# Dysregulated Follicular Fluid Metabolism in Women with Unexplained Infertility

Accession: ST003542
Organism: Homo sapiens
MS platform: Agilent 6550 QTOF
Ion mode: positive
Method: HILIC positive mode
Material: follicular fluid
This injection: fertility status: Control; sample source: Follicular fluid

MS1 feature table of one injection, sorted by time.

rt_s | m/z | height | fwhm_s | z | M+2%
282 | 436.2499 | 4.2e3 | 88 | - | -
282 | 197.1371 | 4.1e3 | 57 | - | -
282 | 393.2121 | 3.9e3 | 109 | - | -
282 | 505.2060 | 3.8e3 | 39 | - | -
282 | 232.2108 | 3.7e3 | 47 | - | -
282 | 274.1979 | 3.6e3 | 29 | - | -
282 | 268.1721 | 3.6e3 | 34 | - | -
282 | 420.2625 | 3.6e3 | 73 | - | -
282 | 542.3170 | 3.5e3 | 30 | - | -
282 | 645.3673 | 3.3e3 | 34 | - | -
282 | 265.0476 | 3.3e3 | 75 | - | -
282 | 531.2913 | 3.1e3 | 16 | - | -
282 | 554.3625 | 3.0e3 | 51 | - | -
282 | 379.1977 | 3.0e3 | 43 | - | -
282 | 377.2203 | 2.9e3 | 43 | - | -
282 | 576.3462 | 2.7e3 | 30 | - | -
282 | 282.1881 | 2.6e3 | 57 | - | -
282 | 631.3501 | 2.5e3 | 56 | - | -
282 | 569.3569 | 2.5e3 | 16 | - | -
282 | 475.2566 | 2.4e3 | 39 | - | -
282 | 464.2501 | 2.3e3 | 30 | - | -
282 | 476.3018 | 2.1e3 | 128 | - | -
282 | 625.3924 | 1.9e3 | 27 | - | -
282 | 394.2102 | 1.9e3 | 99 | - | -
286 | 112.8944 | 6.8e3 | 60 | - | -
286 | 212.1837 | 6.7e3 | 72 | - | -
286 | 701.4036 | 6.6e3 | 47 | 1 | -
286 | 139.0485 | 5.8e3 | 20 | - | -
286 | 480.3392 | 5.5e3 | 17 | - | -
286 | 434.0379 | 4.8e3 | 16 | - | -
286 | 254.1618 | 3.2e3 | 161 | - | -
286 | 194.1158 | 3.0e3 | 38 | - | -
286 | 256.1735 | 2.8e3 | 100 | - | -
286 | 339.1936 | 2.4e3 | 101 | - | -
286 | 462.2713 | 2.2e3 | 42 | - | -
286 | 406.2158 | 2.1e3 | 57 | - | -
291 | 142.0630 | 5.9e3 | 17 | - | -
291 | 579.3573 | 3.4e3 | 16 | - | -
291 | 114.8913 | 3.2e3 | 56 | - | -
291 | 852.5763 | 2.1e3 | 36 | - | -
291 | 369.2493 | 1.9e3 | 37 | - | -
291 | 350.0825 | 1.7e3 | 16 | - | -
294 | 582.2907 | 6.9e3 | 20 | - | -
294 | 510.3464 | 6.3e3 | 33 | - | -
294 | 547.3511 | 4.8e3 | 78 | - | -
294 | 284.1449 | 3.5e3 | 56 | - | -
294 | 548.3520 | 3.5e3 | 34 | - | -
294 | 503.3267 | 3.5e3 | 65 | - | -
294 | 445.2874 | 2.3e3 | 52 | - | -
298 | 494.3180 | 8.1e3 | 25 | - | -
298 | 482.3181 | 7.1e3 | 37 | - | -
298 | 532.2758 | 6.6e3 | 17 | 1 | -
298 | 606.3000 | 4.9e3 | 36 | - | -
298 | 602.2784 | 4.3e3 | 16 | - | -
298 | 478.3228 | 2.9e3 | 20 | - | -
298 | 665.5759 | 2.7e3 | 17 | - | -
298 | 176.8733 | 2.4e3 | 17 | - | -
298 | 321.0844 | 2.3e3 | 25 | - | -
298 | 272.1829 | 2.3e3 | 21 | - | -
301 | 339.3698 | 6.5e3 | 39 | - | -
301 | 592.2871 | 6.0e3 | 44 | - | -
301 | 342.1670 | 4.8e3 | 18 | - | -
301 | 706.3646 | 4.4e3 | 48 | - | -
301 | 407.1700 | 4.3e3 | 34 | - | -
301 | 661.3449 | 3.5e3 | 31 | - | -
301 | 482.3495 | 3.5e3 | 60 | - | -
301 | 398.2248 | 3.4e3 | 59 | - | -
301 | 720.3814 | 3.3e3 | 31 | - | -
301 | 478.2077 | 3.1e3 | 31 | - | -
301 | 775.4227 | 2.8e3 | 27 | - | -
301 | 677.3398 | 2.2e3 | 26 | - | -
301 | 732.3814 | 2.1e3 | 18 | - | -
307 | 349.0795 | 7.9e3 | 75 | - | -
307 | 206.8838 | 6.6e3 | 31 | - | -
307 | 590.3110 | 4.8e3 | 23 | - | -
307 | 252.9674 | 3.9e3 | 44 | - | -
307 | 292.8426 | 3.5e3 | 31 | - | -
307 | 647.3363 | 3.2e3 | 31 | - | -
307 | 458.7679 | 2.3e3 | 23 | - | -
307 | 280.8156 | 2.3e3 | 21 | - | -
312 | 464.2272 | 7.3e3 | 36 | - | -
312 | 327.1880 | 7.1e3 | 52 | - | -
312 | 256.1506 | 6.6e3 | 35 | - | -
312 | 649.3429 | 5.5e3 | 44 | - | -
312 | 274.8702 | 5.4e3 | 44 | - | -
312 | 507.2746 | 5.3e3 | 31 | - | -
312 | 336.1321 | 4.3e3 | 36 | - | -
312 | 299.1927 | 3.8e3 | 36 | - | -
312 | 493.3115 | 3.4e3 | 67 | - | -
312 | 706.4000 | 2.4e3 | 34 | - | -
312 | 442.7912 | 2.3e3 | 26 | - | -
312 | 834.4601 | 2.2e3 | 23 | - | -
312 | 718.3900 | 2.1e3 | 18 | - | -
312 | 440.1276 | 1.8e3 | 18 | - | -
316 | 607.3380 | 8.2e3 | 36 | - | -
316 | 550.3302 | 7.7e3 | 64 | - | -
316 | 578.3079 | 7.3e3 | 39 | - | -
316 | 678.3712 | 7.3e3 | 35 | 1 | -
316 | 463.3004 | 6.8e3 | 50 | 1 | -
316 | 692.3857 | 6.2e3 | 40 | 1 | -
316 | 621.3576 | 6.0e3 | 23 | - | -
316 | 664.4073 | 5.4e3 | 62 | - | -
316 | 576.3019 | 5.2e3 | 31 | - | -
316 | 422.2144 | 4.8e3 | 31 | - | -
316 | 650.3873 | 4.8e3 | 43 | 1 | -
316 | 633.3632 | 4.7e3 | 52 | - | -
316 | 763.4209 | 4.7e3 | 40 | - | -
316 | 749.4062 | 4.5e3 | 35 | - | -
316 | 690.3753 | 4.1e3 | 23 | - | -
316 | 607.3870 | 3.8e3 | 52 | - | -
316 | 704.3895 | 3.7e3 | 27 | - | -
316 | 662.4281 | 3.3e3 | 31 | - | -
316 | 735.4403 | 3.1e3 | 47 | - | -
316 | 459.3019 | 2.9e3 | 71 | - | -
316 | 806.4696 | 2.5e3 | 27 | - | -
316 | 418.1360 | 2.1e3 | 36 | - | -
316 | 818.4714 | 2.1e3 | 31 | - | -
316 | 420.1168 | 2.1e3 | 31 | - | -
316 | 417.2690 | 2.0e3 | 23 | - | -
321 | 469.3121 | 8.0e3 | 75 | - | -
321 | 593.3728 | 7.6e3 | 70 | 1 | -
321 | 180.0976 | 7.1e3 | 32 | - | -
321 | 370.2316 | 7.0e3 | 35 | - | -
321 | 285.2366 | 6.9e3 | 45 | - | -
321 | 540.3510 | 6.7e3 | 78 | - | -
321 | 410.2740 | 6.3e3 | 59 | - | -
321 | 577.3753 | 6.2e3 | 65 | 1 | -
321 | 707.4503 | 5.0e3 | 54 | - | -
321 | 130.0633 | 4.9e3 | 22 | - | -
321 | 497.3153 | 4.8e3 | 39 | - | -
321 | 538.3332 | 4.6e3 | 56 | - | -
321 | 693.4386 | 4.4e3 | 58 | - | -
321 | 650.4275 | 3.8e3 | 35 | - | -
321 | 546.3373 | 3.6e3 | 54 | - | -
321 | 721.4161 | 3.5e3 | 40 | - | -
321 | 721.4652 | 3.4e3 | 54 | - | -
321 | 356.2729 | 3.1e3 | 84 | - | -
321 | 778.4886 | 3.0e3 | 44 | - | -
321 | 188.1841 | 2.7e3 | 23 | - | -
321 | 678.4244 | 2.7e3 | 59 | - | -
321 | 363.0953 | 2.3e3 | 52 | - | -
321 | 723.4582 | 2.2e3 | 39 | - | -
321 | 461.2919 | 2.1e3 | 28 | - | -
321 | 442.2773 | 2.1e3 | 52 | - | -
321 | 849.5215 | 1.9e3 | 18 | - | -
325 | 619.3467 | 6.9e3 | 47 | - | -
325 | 636.4143 | 6.6e3 | 54 | - | -
325 | 719.4505 | 6.0e3 | 62 | - | -
325 | 214.2002 | 5.9e3 | 71 | - | -
325 | 244.1522 | 5.2e3 | 17 | - | -
325 | 524.3480 | 4.6e3 | 54 | 1 | -
325 | 509.3165 | 4.3e3 | 91 | - | -
325 | 617.3732 | 4.0e3 | 58 | - | -
325 | 611.3869 | 3.7e3 | 78 | - | -
325 | 619.3847 | 3.5e3 | 55 | - | -
325 | 254.1936 | 3.3e3 | 88 | - | -
325 | 489.3125 | 3.2e3 | 65 | - | -
325 | 620.3645 | 3.0e3 | 30 | - | -
325 | 415.2754 | 2.4e3 | 59 | - | -
325 | 432.2718 | 2.3e3 | 40 | - | -
325 | 609.4046 | 2.1e3 | 43 | - | -
330 | 146.1634 | 7.4e3 | 39 | - | -
330 | 622.3970 | 6.1e3 | 49 | - | -
330 | 532.3221 | 5.8e3 | 54 | - | -
330 | 342.2565 | 5.6e3 | 82 | - | -
330 | 451.2994 | 5.6e3 | 54 | 1 | -
330 | 218.1953 | 5.6e3 | 42 | - | -
330 | 489.2794 | 5.3e3 | 78 | 1 | -
330 | 603.3576 | 5.3e3 | 49 | 1 | -
330 | 597.4009 | 3.8e3 | 45 | - | -
330 | 291.1344 | 3.6e3 | 131 | - | -
330 | 411.2734 | 3.5e3 | 54 | - | -
330 | 660.4111 | 3.4e3 | 49 | - | -
330 | 299.2144 | 3.1e3 | 84 | - | -
330 | 533.3337 | 3.0e3 | 71 | - | -
330 | 776.4665 | 3.0e3 | 31 | - | -
330 | 688.4095 | 2.8e3 | 84 | - | -
330 | 307.1651 | 2.8e3 | 116 | - | -
330 | 568.3518 | 2.7e3 | 42 | - | -
330 | 115.1216 | 2.7e3 | 20 | - | -
330 | 325.2282 | 2.6e3 | 91 | - | -
330 | 764.4738 | 2.5e3 | 36 | - | -
330 | 561.3409 | 2.4e3 | 21 | - | -
330 | 389.7519 | 2.1e3 | 27 | - | -
330 | 473.3127 | 2.0e3 | 52 | - | -
330 | 443.2701 | 2.0e3 | 31 | - | -
334 | 328.2785 | 7.5e3 | 49 | - | -
334 | 441.2722 | 6.6e3 | 59 | - | -
334 | 676.4082 | 6.4e3 | 62 | - | -
334 | 425.2869 | 6.2e3 | 49 | - | -
334 | 695.4526 | 5.8e3 | 44 | - | -
334 | 484.3076 | 5.7e3 | 41 | - | -
334 | 242.1947 | 4.6e3 | 91 | - | -
334 | 709.4660 | 4.4e3 | 41 | - | -
334 | 173.0785 | 4.2e3 | 16 | - | -
334 | 610.4008 | 4.0e3 | 54 | - | -
334 | 212.8406 | 4.0e3 | 34 | - | -
334 | 535.3391 | 3.9e3 | 53 | - | -
334 | 747.4423 | 3.7e3 | 74 | - | -
334 | 355.2409 | 3.4e3 | 42 | - | -
334 | 506.3411 | 3.3e3 | 51 | - | -
334 | 555.3481 | 2.9e3 | 34 | - | -
334 | 750.4905 | 2.9e3 | 41 | - | -
334 | 596.3884 | 2.7e3 | 36 | - | -
334 | 733.4632 | 2.6e3 | 43 | - | -
334 | 273.2368 | 2.3e3 | 20 | - | -
334 | 694.4377 | 2.3e3 | 39 | - | -
334 | 495.3111 | 2.2e3 | 41 | - | -
334 | 689.4349 | 2.2e3 | 21 | - | -
338 | 169.1413 | 7.3e3 | 44 | - | -
338 | 261.2366 | 7.1e3 | 41 | - | -
338 | 565.3769 | 6.6e3 | 54 | - | -
338 | 648.4130 | 6.5e3 | 62 | 1 | -
338 | 190.2001 | 6.4e3 | 51 | - | -
338 | 440.3395 | 6.4e3 | 49 | - | -
338 | 332.1600 | 5.2e3 | 54 | - | -
338 | 257.2438 | 4.8e3 | 44 | - | -
338 | 196.8673 | 4.7e3 | 24 | - | -
338 | 678.4991 | 4.6e3 | 17 | - | -
338 | 371.3201 | 4.6e3 | 44 | - | -
338 | 130.1326 | 4.4e3 | 41 | - | -
338 | 691.4528 | 3.9e3 | 49 | - | -
338 | 412.3453 | 3.8e3 | 44 | - | -
338 | 293.1492 | 3.7e3 | 51 | - | -
338 | 442.3560 | 3.6e3 | 49 | - | -
338 | 637.4132 | 3.2e3 | 45 | - | -
338 | 439.2980 | 3.1e3 | 24 | - | -
338 | 346.2268 | 2.9e3 | 41 | - | -
338 | 419.2282 | 2.9e3 | 124 | - | -
338 | 295.2176 | 2.8e3 | 39 | - | -
338 | 566.3676 | 2.6e3 | 78 | - | -
338 | 275.2532 | 2.6e3 | 45 | - | -
338 | 366.2542 | 2.4e3 | 78 | - | -
338 | 418.2751 | 2.3e3 | 36 | - | -
338 | 138.0909 | 2.2e3 | 37 | - | -
341 | 150.0756 | 8.0e3 | 15 | - | -
341 | 233.2422 | 7.0e3 | 78 | - | -
341 | 551.3614 | 6.3e3 | 31 | - | -
341 | 385.2983 | 5.9e3 | 49 | - | -
341 | 224.1286 | 5.5e3 | 39 | - | -
341 | 286.2682 | 5.2e3 | 34 | - | -
341 | 399.3143 | 4.8e3 | 58 | - | -
341 | 494.3420 | 3.9e3 | 44 | - | -
341 | 298.2676 | 3.7e3 | 49 | - | -
341 | 483.3815 | 3.7e3 | 40 | - | -
341 | 340.2779 | 3.5e3 | 87 | - | -
341 | 411.3130 | 3.4e3 | 74 | - | -
341 | 297.2357 | 3.4e3 | 114 | - | -
341 | 368.2718 | 3.4e3 | 109 | - | -
341 | 407.1915 | 3.3e3 | 39 | - | -
341 | 318.2947 | 3.2e3 | 31 | - | -
341 | 213.1691 | 3.2e3 | 44 | - | -
341 | 731.4507 | 3.1e3 | 44 | - | -
341 | 178.0839 | 3.1e3 | 15 | - | -
341 | 620.4187 | 3.1e3 | 44 | - | -
341 | 409.2956 | 2.9e3 | 53 | - | -
341 | 555.3938 | 2.9e3 | 39 | - | -
341 | 454.3546 | 2.9e3 | 49 | - | -
341 | 346.2892 | 2.8e3 | 55 | - | -
341 | 282.1874 | 2.7e3 | 49 | - | -
341 | 438.2798 | 2.7e3 | 53 | - | -
341 | 338.2608 | 2.6e3 | 70 | - | -
346 | 207.1831 | 7.8e3 | 96 | - | -
346 | 711.4495 | 7.6e3 | 31 | - | -
346 | 581.3735 | 7.5e3 | 49 | - | -
346 | 413.2642 | 7.4e3 | 49 | - | -
346 | 251.0320 | 6.9e3 | 41 | - | -
346 | 456.3006 | 6.8e3 | 45 | - | -
346 | 624.4140 | 6.8e3 | 39 | - | -
346 | 467.2959 | 6.7e3 | 82 | - | -
346 | 510.3356 | 6.4e3 | 49 | - | -
346 | 597.3700 | 6.4e3 | 58 | - | -
346 | 332.2732 | 6.3e3 | 36 | - | -
346 | 697.4677 | 6.3e3 | 34 | - | -
346 | 369.2167 | 5.8e3 | 22 | - | -
346 | 265.1185 | 5.7e3 | 39 | - | -
346 | 437.2850 | 5.7e3 | 49 | - | -
346 | 298.1785 | 5.4e3 | 36 | - | -
346 | 595.3881 | 5.3e3 | 82 | - | -
346 | 283.1281 | 5.1e3 | 19 | - | -
346 | 725.4635 | 4.9e3 | 41 | - | -
346 | 768.5049 | 4.8e3 | 31 | - | -
346 | 652.4131 | 4.8e3 | 45 | - | -
346 | 275.1020 | 4.7e3 | 23 | - | -
346 | 638.4269 | 4.6e3 | 31 | - | -
346 | 666.4263 | 4.5e3 | 75 | - | -
346 | 554.3293 | 3.9e3 | 87 | - | -
346 | 453.3157 | 3.8e3 | 31 | - | -
346 | 663.4510 | 3.7e3 | 15 | - | -
346 | 278.0424 | 3.5e3 | 75 | - | -
346 | 424.2589 | 3.5e3 | 19 | - | -
346 | 281.1472 | 3.5e3 | 23 | - | -
346 | 668.4377 | 3.5e3 | 47 | - | -
346 | 423.2247 | 3.4e3 | 18 | - | -
346 | 582.4043 | 3.3e3 | 34 | - | -
346 | 513.3875 | 3.2e3 | 41 | - | -
346 | 389.3306 | 2.9e3 | 31 | - | -
346 | 116.1056 | 2.9e3 | 27 | - | -
346 | 490.3119 | 2.8e3 | 39 | - | -
346 | 653.4332 | 2.8e3 | 31 | - | -
346 | 696.4584 | 2.7e3 | 19 | - | -
346 | 737.4664 | 2.7e3 | 75 | - | -
346 | 204.0660 | 2.6e3 | 27 | - | -
346 | 475.3037 | 2.5e3 | 49 | - | -
346 | 724.4809 | 2.4e3 | 23 | - | -
346 | 392.1992 | 2.4e3 | 30 | - | -
346 | 383.3196 | 2.4e3 | 44 | - | -
346 | 390.3618 | 2.4e3 | 23 | - | -
346 | 489.3934 | 2.3e3 | 19 | - | -
346 | 680.4459 | 2.2e3 | 27 | - | -
349 | 405.2124 | 8.0e3 | 49 | - | -
349 | 705.4355 | 7.9e3 | 44 | 1 | -
349 | 539.3630 | 7.4e3 | 39 | - | -
349 | 212.0925 | 7.3e3 | 15 | - | -
349 | 347.3204 | 6.9e3 | 34 | - | -
349 | 553.3761 | 6.6e3 | 18 | - | -
349 | 626.4309 | 6.5e3 | 31 | - | -
349 | 375.3151 | 6.5e3 | 31 | - | -
349 | 470.3387 | 6.3e3 | 39 | - | -
349 | 480.3254 | 5.5e3 | 39 | - | -
349 | 418.3567 | 5.5e3 | 31 | - | -
349 | 655.4427 | 5.5e3 | 31 | - | -
349 | 733.4277 | 5.3e3 | 53 | - | -
349 | 298.1759 | 5.3e3 | 34 | - | -
349 | 754.4913 | 5.1e3 | 31 | - | -
349 | 352.1854 | 5.0e3 | 34 | - | -
349 | 357.3042 | 4.9e3 | 34 | - | -
349 | 351.1734 | 4.9e3 | 49 | - | -
349 | 646.3986 | 4.8e3 | 53 | 1 | -
349 | 441.2783 | 4.7e3 | 9 | - | -
349 | 575.3606 | 4.6e3 | 53 | - | -
349 | 748.4712 | 4.4e3 | 44 | - | -
349 | 776.4749 | 4.2e3 | 36 | - | -
349 | 159.0454 | 4.2e3 | 36 | - | -
349 | 362.1707 | 4.1e3 | 44 | - | -
349 | 270.1891 | 3.9e3 | 54 | - | -
349 | 446.3513 | 3.9e3 | 19 | - | -
349 | 762.4888 | 3.8e3 | 49 | - | -
349 | 674.3943 | 3.7e3 | 59 | - | -
349 | 717.4359 | 3.6e3 | 49 | - | -
349 | 790.4865 | 3.5e3 | 67 | - | -
349 | 348.1542 | 3.4e3 | 23 | - | -
349 | 428.3398 | 3.3e3 | 36 | - | -
349 | 738.4892 | 3.2e3 | 23 | - | -
349 | 819.5126 | 3.2e3 | 23 | - | -
349 | 368.1812 | 3.1e3 | 36 | - | -
349 | 665.4367 | 3.1e3 | 26 | - | -
349 | 346.1760 | 3.0e3 | 109 | - | -
349 | 180.8939 | 3.0e3 | 15 | - | -
349 | 341.3094 | 2.8e3 | 36 | - | -
349 | 300.2840 | 2.8e3 | 26 | - | -
349 | 289.1192 | 2.8e3 | 23 | - | -
349 | 349.2370 | 2.7e3 | 23 | - | -
349 | 437.2402 | 2.7e3 | 15 | - | -
349 | 433.2067 | 2.7e3 | 109 | - | -
349 | 419.1903 | 2.7e3 | 20 | - | -
349 | 356.2347 | 2.7e3 | 51 | - | -
349 | 833.5264 | 2.6e3 | 44 | - | -
349 | 461.3979 | 2.5e3 | 15 | - | -
349 | 400.3467 | 2.4e3 | 19 | - | -
349 | 526.4233 | 2.4e3 | 27 | - | -
349 | 339.2076 | 2.3e3 | 15 | - | -
352 | 369.3033 | 8.0e3 | 49 | - | -
352 | 251.1344 | 6.7e3 | 19 | - | -
352 | 677.4336 | 6.2e3 | 36 | 1 | -
352 | 606.3926 | 5.4e3 | 18 | - | -
352 | 333.1047 | 5.2e3 | 24 | - | -
352 | 564.3574 | 5.1e3 | 44 | - | -
352 | 511.3716 | 4.7e3 | 39 | - | -
352 | 554.4153 | 3.5e3 | 32 | - | -
366 | 228.9533 | 1.1e3 | 31 | - | -
366 | 941.3145 | 9.0e2 | 25 | - | -
371 | 771.8480 | 1.7e3 | 31 | - | -
371 | 804.8379 | 1.6e3 | 31 | - | -
371 | 240.9641 | 9.0e2 | 20 | - | -
371 | 840.8345 | 6.8e2 | 25 | - | -
375 | 872.8242 | 2.1e3 | 31 | - | -
381 | 294.9353 | 5.9e3 | 41 | - | -
381 | 703.8600 | 2.0e3 | 36 | - | -
381 | 975.8077 | 1.9e3 | 36 | - | -
386 | 440.3388 | 7.9e3 | 22 | - | -
386 | 298.2665 | 5.8e3 | 22 | - | -
392 | 132.9852 | 7.7e3 | 26 | - | -
392 | 498.3380 | 7.6e3 | 20 | - | -
392 | 354.2554 | 7.2e3 | 30 | - | -
392 | 397.2969 | 7.1e3 | 26 | - | -
392 | 677.4396 | 6.9e3 | 22 | - | -
392 | 705.4349 | 6.7e3 | 22 | - | -
392 | 606.4019 | 6.4e3 | 22 | - | -
392 | 612.4164 | 5.7e3 | 16 | - | -
392 | 212.1831 | 5.6e3 | 30 | - | -
392 | 233.2423 | 5.6e3 | 16 | - | -
392 | 748.4771 | 5.6e3 | 22 | - | -
392 | 240.1780 | 5.6e3 | 48 | - | -
392 | 470.3423 | 5.5e3 | 16 | - | -
392 | 662.3931 | 5.1e3 | 33 | - | -
392 | 243.2263 | 4.9e3 | 22 | - | -
392 | 314.2634 | 4.1e3 | 22 | - | -
392 | 655.4575 | 4.0e3 | 16 | - | -
392 | 569.3742 | 3.9e3 | 20 | - | -
